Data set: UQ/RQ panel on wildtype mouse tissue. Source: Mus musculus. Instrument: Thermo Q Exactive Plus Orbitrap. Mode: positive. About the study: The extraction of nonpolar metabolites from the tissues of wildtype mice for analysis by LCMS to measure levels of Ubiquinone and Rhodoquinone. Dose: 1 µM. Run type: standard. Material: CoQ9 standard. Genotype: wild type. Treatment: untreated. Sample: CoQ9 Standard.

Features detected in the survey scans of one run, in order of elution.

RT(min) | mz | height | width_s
6.76 | 809.585 | 2.9e4 | 9
6.76 | 833.439 | 2.8e4 | 15
6.76 | 835.580 | 2.7e4 | 22
6.76 | 771.612 | 2.7e4 | 13
6.76 | 774.576 | 2.6e4 | 39
6.76 | 827.610 | 2.6e4 | 7
6.76 | 699.391 | 2.5e4 | 8
6.76 | 652.631 | 2.4e4 | 17
6.76 | 682.799 | 2.4e4 | 35
6.76 | 770.612 | 2.4e4 | 16
6.76 | 853.723 | 2.3e4 | 6
6.76 | 760.578 | 2.3e4 | 23
6.76 | 604.618 | 2.3e4 | 11
6.76 | 757.596 | 2.2e4 | 25
6.76 | 874.804 | 2.2e4 | 14
6.76 | 821.612 | 2.1e4 | 11
6.76 | 851.602 | 2.0e4 | 34
6.76 | 782.735 | 1.9e4 | 42
6.76 | 834.746 | 1.7e4 | 6
6.76 | 707.474 | 1.7e4 | 10
6.76 | 745.567 | 1.7e4 | 5
6.76 | 972.729 | 1.6e4 | 8
6.76 | 790.577 | 1.6e4 | 8
6.79 | 855.645 | 3.4e4 | 14
6.79 | 859.681 | 2.7e4 | 29
6.79 | 900.689 | 2.4e4 | 4
6.79 | 830.640 | 1.9e4 | 22
6.79 | 828.631 | 1.7e4 | 5
6.80 | 796.540 | 1.5e4 | 11
6.82 | 769.601 | 2.3e4 | 6
6.82 | 661.452 | 1.5e4 | 11
6.83 | 954.722 | 2.3e4 | 6
6.84 | 810.570 | 1.8e4 | 12
6.84 | 614.491 | 1.5e4 | 5
6.86 | 729.422 | 3.0e4 | 4
6.86 | 942.735 | 2.4e4 | 5
6.86 | 904.644 | 2.0e4 | 4
6.86 | 847.630 | 1.8e4 | 20
6.86 | 890.789 | 1.5e4 | 4
6.87 | 967.693 | 2.0e4 | 8
6.87 | 948.695 | 1.6e4 | 6
6.87 | 746.551 | 1.6e4 | 10
6.88 | 733.548 | 1.6e4 | 10
6.88 | 971.743 | 1.5e4 | 4
6.88 | 956.727 | 1.5e4 | 17
6.89 | 836.586 | 1.6e4 | 15
6.89 | 762.563 | 1.5e4 | 112
6.89 | 975.735 | 1.5e4 | 7
6.90 | 797.568 | 2.2e4 | 5
6.90 | 750.525 | 2.0e4 | 12
6.91 | 955.725 | 1.6e4 | 5
6.93 | 685.205 | 2.0e4 | 25
6.94 | 888.776 | 2.6e4 | 4
6.95 | 904.674 | 2.2e4 | 4
6.95 | 967.706 | 2.1e4 | 5
6.95 | 800.592 | 2.1e4 | 13
6.95 | 730.554 | 1.5e4 | 6
6.96 | 769.607 | 2.6e4 | 6
6.96 | 751.521 | 1.7e4 | 24
6.97 | 952.705 | 3.4e4 | 20
6.97 | 614.808 | 3.3e4 | 86
6.97 | 673.494 | 3.1e4 | 20
6.97 | 950.679 | 3.0e4 | 49
6.97 | 888.752 | 3.0e4 | 5
6.97 | 677.477 | 3.0e4 | 25
6.97 | 835.572 | 2.9e4 | 16
6.97 | 783.606 | 2.8e4 | 4
6.97 | 757.596 | 2.7e4 | 12
6.97 | 821.624 | 2.7e4 | 7
6.97 | 861.604 | 2.7e4 | 9
6.97 | 771.606 | 2.6e4 | 14
6.97 | 856.652 | 2.6e4 | 7
6.97 | 843.693 | 2.6e4 | 6
6.97 | 845.611 | 2.6e4 | 20
6.97 | 810.549 | 2.5e4 | 7
6.97 | 791.550 | 2.4e4 | 5
6.97 | 930.667 | 2.4e4 | 11
6.97 | 969.711 | 2.4e4 | 4
6.97 | 759.563 | 2.3e4 | 26
6.97 | 833.594 | 2.3e4 | 15
6.97 | 781.599 | 2.2e4 | 7
6.97 | 770.621 | 2.2e4 | 18
6.97 | 747.536 | 2.1e4 | 42
6.97 | 849.613 | 2.0e4 | 13
6.97 | 611.597 | 1.9e4 | 26
6.97 | 705.509 | 1.9e4 | 27
6.97 | 877.629 | 1.8e4 | 4
6.97 | 964.725 | 1.8e4 | 9
6.97 | 728.469 | 1.8e4 | 15
6.97 | 862.752 | 1.7e4 | 28
6.97 | 779.564 | 1.6e4 | 4
6.97 | 633.448 | 1.6e4 | 26
6.97 | 972.737 | 1.6e4 | 15
6.97 | 626.662 | 1.6e4 | 6
6.97 | 798.578 | 1.5e4 | 3
6.97 | 958.718 | 1.5e4 | 7
6.98 | 874.265 | 2.8e4 | 10
6.98 | 771.621 | 2.1e4 | 9
6.98 | 817.587 | 2.1e4 | 18
6.98 | 759.580 | 2.1e4 | 6
6.98 | 962.716 | 1.5e4 | 23
7.00 | 639.418 | 2.7e4 | 102
7.00 | 644.494 | 2.5e4 | 9
7.01 | 875.266 | 2.2e4 | 9
7.01 | 645.456 | 2.2e4 | 18
7.01 | 902.718 | 2.2e4 | 6
7.01 | 731.551 | 2.0e4 | 22
7.01 | 880.752 | 1.7e4 | 7
7.01 | 614.488 | 1.7e4 | 6
7.01 | 777.575 | 1.7e4 | 28
7.01 | 836.596 | 1.6e4 | 27
7.01 | 674.502 | 1.5e4 | 8
7.01 | 691.501 | 1.5e4 | 4
7.02 | 760.583 | 1.8e4 | 7
7.02 | 660.506 | 1.6e4 | 9
7.04 | 843.685 | 3.2e4 | 6
7.04 | 821.608 | 2.1e4 | 18
7.04 | 970.726 | 2.0e4 | 28
7.04 | 844.705 | 1.9e4 | 11
7.04 | 864.632 | 1.9e4 | 3
7.04 | 900.782 | 1.8e4 | 6
7.04 | 707.480 | 1.7e4 | 30
7.04 | 735.512 | 1.6e4 | 4
7.04 | 691.490 | 1.6e4 | 23
7.05 | 737.537 | 2.5e4 | 21
7.06 | 619.430 | 2.5e4 | 4
7.06 | 856.660 | 2.4e4 | 4
7.06 | 973.726 | 1.6e4 | 8
7.07 | 853.722 | 2.1e4 | 25
7.07 | 604.608 | 1.6e4 | 4
7.07 | 661.447 | 1.5e4 | 13
7.08 | 729.421 | 2.5e4 | 3
7.08 | 810.551 | 1.9e4 | 27
7.08 | 767.535 | 1.8e4 | 13
7.09 | 621.429 | 3.5e4 | 9
7.09 | 880.622 | 2.8e4 | 4
7.09 | 605.416 | 2.7e4 | 55
7.09 | 769.597 | 2.5e4 | 17
7.09 | 672.535 | 2.2e4 | 56
7.09 | 755.567 | 2.1e4 | 30
7.09 | 864.648 | 2.0e4 | 4
7.09 | 971.723 | 1.7e4 | 4
7.09 | 846.617 | 1.5e4 | 16
7.10 | 797.564 | 2.5e4 | 4
7.10 | 723.508 | 2.3e4 | 65
7.10 | 669.622 | 1.8e4 | 11
7.10 | 803.594 | 1.8e4 | 35
7.13 | 842.689 | 2.6e4 | 7
7.13 | 825.580 | 2.5e4 | 11
7.13 | 833.602 | 1.7e4 | 5
7.13 | 746.560 | 1.6e4 | 14
7.14 | 872.753 | 3.5e4 | 4
7.14 | 840.677 | 3.5e4 | 132
7.14 | 837.608 | 3.2e4 | 3
7.14 | 687.441 | 3.1e4 | 38
7.14 | 961.712 | 3.1e4 | 22
7.14 | 901.693 | 2.9e4 | 7
7.14 | 967.700 | 2.9e4 | 11
7.14 | 827.598 | 2.8e4 | 20
7.14 | 888.751 | 2.8e4 | 10
7.14 | 729.405 | 2.7e4 | 7
7.14 | 800.591 | 2.4e4 | 4
7.14 | 969.725 | 2.3e4 | 9
7.14 | 861.614 | 2.3e4 | 7
7.14 | 635.454 | 2.2e4 | 16
7.14 | 693.471 | 2.2e4 | 31
7.14 | 812.620 | 2.2e4 | 9
7.14 | 714.745 | 2.2e4 | 34
7.14 | 971.741 | 2.0e4 | 5
7.14 | 735.523 | 1.8e4 | 23
7.14 | 666.458 | 1.7e4 | 46
7.14 | 973.737 | 1.7e4 | 7
7.14 | 826.597 | 1.7e4 | 5
7.14 | 747.549 | 1.7e4 | 6
7.14 | 816.673 | 1.6e4 | 5
7.14 | 784.600 | 1.5e4 | 25
7.15 | 965.708 | 2.9e4 | 8
7.15 | 679.478 | 2.9e4 | 19
7.15 | 942.715 | 2.8e4 | 27
7.15 | 793.578 | 2.6e4 | 6
7.15 | 835.585 | 2.5e4 | 10
7.15 | 954.729 | 2.4e4 | 17
7.15 | 688.534 | 2.0e4 | 22
7.15 | 795.614 | 1.9e4 | 7
7.15 | 789.598 | 1.9e4 | 23
7.15 | 656.504 | 1.6e4 | 34
7.15 | 890.789 | 1.6e4 | 13
7.15 | 975.747 | 1.6e4 | 15
7.16 | 944.713 | 2.3e4 | 7
7.16 | 757.587 | 2.2e4 | 6
7.16 | 749.539 | 1.6e4 | 33
7.17 | 783.595 | 2.3e4 | 11
7.17 | 791.559 | 2.1e4 | 9
7.17 | 838.623 | 1.7e4 | 9
7.17 | 614.480 | 1.6e4 | 14
7.19 | 853.612 | 2.0e4 | 33
7.20 | 901.673 | 2.5e4 | 14
7.20 | 955.705 | 1.9e4 | 4
7.21 | 880.622 | 2.9e4 | 6
7.21 | 843.722 | 2.2e4 | 7
7.21 | 642.366 | 2.1e4 | 19
7.21 | 959.717 | 1.9e4 | 11
7.21 | 948.679 | 1.8e4 | 8
7.23 | 661.493 | 1.6e4 | 2
7.24 | 675.507 | 1.9e4 | 8
7.26 | 633.442 | 1.6e4 | 4
7.26 | 653.471 | 1.6e4 | 22
7.27 | 837.595 | 2.9e4 | 8
7.27 | 829.618 | 2.7e4 | 41
7.27 | 957.710 | 2.4e4 | 11
7.27 | 626.674 | 2.3e4 | 17
7.27 | 851.603 | 1.6e4 | 9
7.27 | 674.495 | 1.6e4 | 18
7.27 | 834.744 | 1.5e4 | 14
7.27 | 960.724 | 1.5e4 | 15
7.28 | 703.402 | 3.5e4 | 43
7.28 | 928.707 | 3.4e4 | 23
7.28 | 626.667 | 3.0e4 | 6
7.28 | 825.598 | 2.6e4 | 7
7.28 | 946.725 | 2.2e4 | 16
7.28 | 792.592 | 1.9e4 | 22
7.28 | 685.213 | 1.5e4 | 4
7.29 | 781.610 | 1.9e4 | 5
7.29 | 810.573 | 1.7e4 | 8
7.29 | 823.632 | 1.7e4 | 4
7.30 | 872.750 | 2.4e4 | 6
7.31 | 767.540 | 1.5e4 | 4
7.33 | 880.625 | 3.5e4 | 13
7.33 | 837.591 | 3.3e4 | 23
7.33 | 859.682 | 3.0e4 | 10
7.33 | 809.573 | 2.8e4 | 11
7.33 | 864.642 | 2.6e4 | 49
7.33 | 967.716 | 2.5e4 | 14
7.33 | 802.598 | 2.5e4 | 61
7.33 | 687.446 | 2.4e4 | 10
7.33 | 757.589 | 2.4e4 | 8
7.33 | 957.696 | 2.2e4 | 6
7.33 | 786.600 | 2.0e4 | 9
7.33 | 833.600 | 2.0e4 | 14
7.33 | 847.632 | 1.9e4 | 19
7.33 | 721.493 | 1.9e4 | 9
7.33 | 844.717 | 1.8e4 | 13
7.33 | 977.711 | 1.7e4 | 17
7.33 | 962.734 | 1.7e4 | 6
7.33 | 733.543 | 1.6e4 | 41
7.33 | 674.504 | 1.6e4 | 9
7.33 | 798.585 | 1.6e4 | 4
7.33 | 741.565 | 1.6e4 | 7
7.33 | 972.734 | 1.5e4 | 14
7.34 | 827.598 | 2.4e4 | 15
7.34 | 902.724 | 2.3e4 | 9
7.34 | 965.709 | 2.3e4 | 4
7.34 | 901.682 | 2.0e4 | 4
7.34 | 890.785 | 1.8e4 | 6
7.34 | 956.748 | 1.5e4 | 6
7.37 | 817.598 | 1.5e4 | 7
7.38 | 838.621 | 1.8e4 | 8
7.40 | 967.701 | 2.2e4 | 4
7.40 | 965.731 | 1.9e4 | 3
7.41 | 843.726 | 2.0e4 | 5
7.41 | 930.691 | 1.6e4 | 3
7.43 | 611.597 | 2.1e4 | 63
7.43 | 900.691 | 1.8e4 | 9
7.43 | 874.784 | 1.8e4 | 12
7.43 | 830.649 | 1.5e4 | 6
7.44 | 928.704 | 2.8e4 | 9
7.44 | 809.584 | 2.5e4 | 10
7.44 | 757.585 | 2.3e4 | 4
7.44 | 631.470 | 2.1e4 | 16
7.44 | 954.722 | 2.0e4 | 7
7.44 | 660.497 | 1.7e4 | 84
7.44 | 957.710 | 1.7e4 | 3
7.44 | 611.355 | 1.6e4 | 22
7.44 | 781.602 | 1.5e4 | 13
7.45 | 621.438 | 3.3e4 | 13
7.45 | 785.580 | 3.2e4 | 13
7.45 | 842.698 | 2.8e4 | 39
7.45 | 815.638 | 2.5e4 | 10
7.45 | 814.635 | 2.3e4 | 7
7.45 | 930.661 | 2.3e4 | 5
7.45 | 812.616 | 2.0e4 | 18
7.46 | 928.717 | 3.6e4 | 10
7.46 | 890.653 | 3.3e4 | 5
7.46 | 945.715 | 3.2e4 | 7
7.46 | 946.726 | 3.2e4 | 11
7.46 | 703.416 | 3.2e4 | 13
7.46 | 888.752 | 3.1e4 | 12
7.46 | 729.423 | 3.1e4 | 13
7.46 | 952.712 | 3.0e4 | 38
7.46 | 967.720 | 3.0e4 | 6
7.46 | 825.575 | 2.7e4 | 5
7.46 | 965.708 | 2.7e4 | 5
7.46 | 774.578 | 2.6e4 | 51
7.46 | 675.495 | 2.5e4 | 9
7.46 | 877.748 | 2.5e4 | 16
7.46 | 954.736 | 2.4e4 | 9
7.46 | 642.370 | 2.3e4 | 39
7.46 | 809.564 | 2.2e4 | 8
7.46 | 732.551 | 2.1e4 | 35
7.46 | 670.417 | 2.1e4 | 36
7.46 | 642.511 | 2.0e4 | 68
7.46 | 962.723 | 2.0e4 | 13
7.46 | 964.726 | 1.9e4 | 26
7.46 | 735.518 | 1.8e4 | 10
7.46 | 784.593 | 1.8e4 | 15
7.46 | 789.601 | 1.7e4 | 15
7.46 | 828.624 | 1.7e4 | 18
7.46 | 849.606 | 1.6e4 | 14
7.46 | 975.749 | 1.6e4 | 23
7.46 | 880.755 | 1.6e4 | 3
7.47 | 837.606 | 2.8e4 | 8
7.50 | 644.497 | 2.7e4 | 6
7.50 | 737.538 | 2.1e4 | 15
7.50 | 955.719 | 2.0e4 | 10
7.51 | 890.684 | 2.9e4 | 13
7.51 | 827.605 | 2.3e4 | 6
7.51 | 688.532 | 2.2e4 | 18
7.51 | 691.492 | 1.6e4 | 23
7.52 | 858.680 | 2.4e4 | 6
7.52 | 771.603 | 2.2e4 | 9
7.52 | 614.491 | 1.8e4 | 30
7.53 | 766.531 | 2.4e4 | 9
7.53 | 825.590 | 2.3e4 | 14
7.53 | 902.702 | 1.9e4 | 14
7.53 | 971.739 | 1.6e4 | 7
7.53 | 631.477 | 1.6e4 | 4
7.54 | 888.783 | 3.4e4 | 29
7.54 | 757.593 | 2.4e4 | 34
7.54 | 961.709 | 2.4e4 | 15
7.54 | 648.474 | 2.3e4 | 9
7.54 | 838.619 | 2.2e4 | 8
7.54 | 861.606 | 2.2e4 | 10
7.54 | 745.550 | 2.0e4 | 5
7.54 | 674.494 | 1.8e4 | 6
7.54 | 972.735 | 1.7e4 | 14
7.54 | 820.609 | 1.6e4 | 7
7.54 | 781.585 | 1.6e4 | 21
7.54 | 836.600 | 1.5e4 | 20
7.55 | 716.556 | 1.7e4 | 9
7.56 | 903.672 | 3.2e4 | 6
7.56 | 835.582 | 2.6e4 | 22
7.56 | 901.673 | 2.3e4 | 3
7.56 | 723.504 | 2.1e4 | 12
7.56 | 747.546 | 1.6e4 | 13
7.56 | 777.576 | 1.5e4 | 31
7.56 | 977.707 | 1.5e4 | 7
7.56 | 758.579 | 1.5e4 | 8
7.57 | 785.570 | 3.2e4 | 7
7.57 | 677.478 | 3.0e4 | 52
7.57 | 877.744 | 2.9e4 | 11
7.57 | 944.720 | 2.4e4 | 12
7.57 | 874.806 | 2.2e4 | 18
7.57 | 948.702 | 2.1e4 | 15
7.57 | 970.728 | 2.0e4 | 23
7.57 | 817.587 | 1.8e4 | 9
7.57 | 847.615 | 1.7e4 | 6
7.58 | 783.613 | 2.4e4 | 4
7.60 | 737.542 | 1.9e4 | 8
7.62 | 955.723 | 2.2e4 | 6
7.63 | 926.700 | 3.5e4 | 24
7.63 | 947.695 | 3.3e4 | 5
7.63 | 819.597 | 3.2e4 | 35
7.63 | 967.707 | 2.7e4 | 30
7.63 | 755.566 | 2.2e4 | 20
7.63 | 675.504 | 1.9e4 | 18
7.63 | 648.480 | 1.8e4 | 7
7.63 | 767.547 | 1.7e4 | 29
7.63 | 846.623 | 1.6e4 | 27
7.63 | 830.638 | 1.6e4 | 20
7.63 | 626.586 | 1.5e4 | 28
7.63 | 660.505 | 1.5e4 | 7
7.64 | 950.684 | 2.9e4 | 35
7.64 | 797.573 | 2.4e4 | 10
7.64 | 853.617 | 2.0e4 | 14
7.64 | 901.667 | 2.0e4 | 9
7.64 | 731.547 | 1.8e4 | 28
7.64 | 849.627 | 1.7e4 | 6
7.67 | 693.470 | 1.9e4 | 20
7.68 | 773.564 | 2.9e4 | 7
7.68 | 947.683 | 2.8e4 | 4
7.68 | 645.453 | 2.4e4 | 33
7.68 | 955.716 | 2.4e4 | 28
7.68 | 800.592 | 2.2e4 | 4
7.68 | 769.607 | 2.1e4 | 14
7.68 | 635.460 | 2.0e4 | 12
7.68 | 732.547 | 1.9e4 | 20
7.68 | 900.695 | 1.8e4 | 8
7.68 | 735.525 | 1.5e4 | 10
7.68 | 758.589 | 1.5e4 | 4
7.69 | 942.714 | 2.9e4 | 15
7.69 | 859.683 | 2.6e4 | 25
7.69 | 783.599 | 2.5e4 | 4
7.69 | 888.752 | 2.5e4 | 7
7.69 | 862.753 | 1.6e4 | 28
7.69 | 820.605 | 1.5e4 | 6
7.70 | 669.624 | 2.3e4 | 72
7.70 | 656.511 | 1.5e4 | 7
7.71 | 963.709 | 2.6e4 | 7
7.71 | 648.471 | 1.9e4 | 7
7.71 | 971.728 | 1.8e4 | 10
